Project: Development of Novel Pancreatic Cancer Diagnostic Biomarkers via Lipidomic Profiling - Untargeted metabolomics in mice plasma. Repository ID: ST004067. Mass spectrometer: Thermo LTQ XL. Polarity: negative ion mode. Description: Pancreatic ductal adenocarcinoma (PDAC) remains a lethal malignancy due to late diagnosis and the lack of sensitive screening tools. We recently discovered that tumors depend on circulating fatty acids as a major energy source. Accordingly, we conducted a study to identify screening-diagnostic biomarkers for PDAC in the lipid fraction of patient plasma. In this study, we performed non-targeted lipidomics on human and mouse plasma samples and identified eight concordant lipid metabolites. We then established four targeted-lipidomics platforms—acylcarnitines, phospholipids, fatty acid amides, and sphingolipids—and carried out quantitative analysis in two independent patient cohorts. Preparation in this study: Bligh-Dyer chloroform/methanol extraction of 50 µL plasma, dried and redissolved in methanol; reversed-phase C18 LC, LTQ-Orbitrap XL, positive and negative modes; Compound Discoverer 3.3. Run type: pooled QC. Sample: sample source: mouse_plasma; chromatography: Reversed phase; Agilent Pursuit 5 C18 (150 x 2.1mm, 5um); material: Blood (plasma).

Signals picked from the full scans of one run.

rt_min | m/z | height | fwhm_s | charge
8.31 | 313.3 | 2.4e4 | 11 | -
8.31 | 115.4 | 2.2e4 | 26 | -
8.34 | 187.1 | 2.7e4 | 9 | -
8.34 | 157.0 | 2.3e4 | 6 | -
8.35 | 239.1 | 2.8e4 | 107 | -
8.35 | 139.0 | 2.1e4 | 7 | -
8.36 | 155.0 | 2.0e4 | 4 | -
8.40 | 115.4 | 3.9e4 | 26 | -
8.40 | 229.2 | 3.3e4 | 6 | -
8.40 | 138.0 | 2.8e4 | 28 | -
8.42 | 750.5 | 5.7e4 | 9 | 1
8.42 | 103.0 | 3.9e4 | 11 | -
8.49 | 856.6 | 4.8e4 | 16 | -
8.51 | 543.5 | 7.0e4 | 8 | 1
8.51 | 160.9 | 3.5e4 | 13 | -
8.53 | 93.5 | 2.7e4 | 11 | -
8.53 | 77.3 | 2.7e4 | 21 | -
8.56 | 115.4 | 4.3e4 | 31 | -
8.58 | 852.7 | 5.6e4 | 8 | 1
8.58 | 609.6 | 4.0e4 | 5 | -
8.58 | 146.1 | 3.8e4 | 48 | -
8.58 | 139.0 | 3.4e4 | 24 | -
8.58 | 243.2 | 3.4e4 | 40 | -
8.58 | 115.4 | 3.4e4 | 12 | -
8.58 | 77.3 | 3.0e4 | 10 | -
8.64 | 145.1 | 2.3e4 | 24 | -
8.65 | 113.0 | 2.3e5 | 23 | -
8.65 | 249.0 | 4.3e4 | 17 | -
8.65 | 181.0 | 3.6e4 | 16 | -
8.65 | 726.5 | 2.3e4 | 4 | -
8.70 | 285.2 | 3.0e4 | 45 | -
8.70 | 127.0 | 2.3e4 | 10 | -
8.71 | 257.2 | 3.3e4 | 45 | -
8.71 | 229.2 | 3.3e4 | 22 | -
8.71 | 271.2 | 2.9e4 | 24 | -
8.71 | 299.3 | 2.9e4 | 40 | -
8.71 | 155.0 | 2.9e4 | 22 | -
8.71 | 199.0 | 2.8e4 | 26 | -
8.72 | 157.0 | 5.0e4 | 22 | -
8.72 | 138.0 | 2.9e4 | 24 | -
8.73 | 844.6 | 2.7e4 | 8 | -
8.74 | 159.0 | 2.2e4 | 30 | -
8.82 | 201.1 | 2.2e4 | 6 | -
8.85 | 115.4 | 3.3e4 | 3 | -
8.85 | 229.1 | 2.6e4 | 17 | -
8.89 | 806.6 | 3.3e4 | 7 | -
8.92 | 173.0 | 3.2e5 | 59 | -
8.92 | 250.1 | 8.3e4 | 193 | -
8.92 | 201.1 | 3.3e4 | 53 | -
8.92 | 115.4 | 3.3e4 | 15 | -
8.92 | 193.0 | 3.1e4 | 15 | -
8.92 | 160.9 | 3.1e4 | 27 | -
8.92 | 669.6 | 2.1e4 | 5 | -
8.99 | 111.0 | 6.0e4 | 112 | -
8.99 | 175.0 | 4.6e4 | 17 | -
8.99 | 527.4 | 4.2e4 | 8 | -
8.99 | 103.0 | 3.6e4 | 14 | -
9.04 | 832.6 | 7.8e4 | 15 | 1
9.04 | 171.0 | 1.7e4 | 5 | -
9.08 | 138.0 | 2.2e4 | 17 | -
9.09 | 638.6 | 3.9e4 | 8 | -
9.14 | 855.7 | 3.7e4 | 13 | 1
9.30 | 271.2 | 3.6e4 | 29 | -
9.30 | 145.1 | 2.4e4 | 11 | -
9.31 | 215.1 | 2.8e4 | 9 | -
9.32 | 257.2 | 3.7e4 | 28 | -
9.32 | 341.3 | 2.0e4 | 6 | -
9.45 | 690.6 | 9.8e4 | 9 | 1
9.49 | 285.2 | 3.8e4 | 29 | -
9.50 | 299.3 | 4.2e4 | 26 | -
9.50 | 243.2 | 3.6e4 | 28 | -
9.50 | 313.3 | 3.1e4 | 28 | -
9.50 | 201.1 | 3.1e4 | 23 | -
9.60 | 684.6 | 2.0e5 | 11 | 1
9.60 | 527.4 | 8.5e4 | 8 | -
9.60 | 828.6 | 7.7e4 | 11 | 1
9.66 | 854.7 | 1.2e5 | 10 | 1
9.69 | 710.6 | 1.1e5 | 9 | 1
9.69 | 115.4 | 4.7e4 | 31 | -
9.69 | 146.1 | 4.5e4 | 33 | -
9.72 | 115.4 | 4.2e4 | 6 | -
9.76 | 115.4 | 5.0e4 | 15 | -
9.77 | 139.0 | 6.8e4 | 48 | -
9.77 | 173.1 | 5.6e4 | 70 | -
9.77 | 229.2 | 4.9e4 | 64 | -
9.77 | 285.2 | 4.7e4 | 33 | -
9.77 | 243.2 | 4.6e4 | 35 | -
9.77 | 299.3 | 4.5e4 | 30 | -
9.77 | 257.2 | 4.4e4 | 34 | -
9.77 | 313.3 | 4.1e4 | 30 | -
9.77 | 201.1 | 3.7e4 | 30 | -
9.77 | 327.3 | 3.5e4 | 12 | -
9.77 | 187.1 | 3.5e4 | 7 | -
9.89 | 271.2 | 4.2e4 | 33 | -
9.90 | 571.5 | 1.5e5 | 10 | 1
9.99 | 113.0 | 4.4e5 | 58 | -
10.03 | 157.0 | 4.9e4 | 63 | -
10.04 | 103.0 | 3.7e4 | 28 | -
10.08 | 238.9 | 2.9e4 | 17 | -
10.09 | 181.0 | 9.6e4 | 47 | -
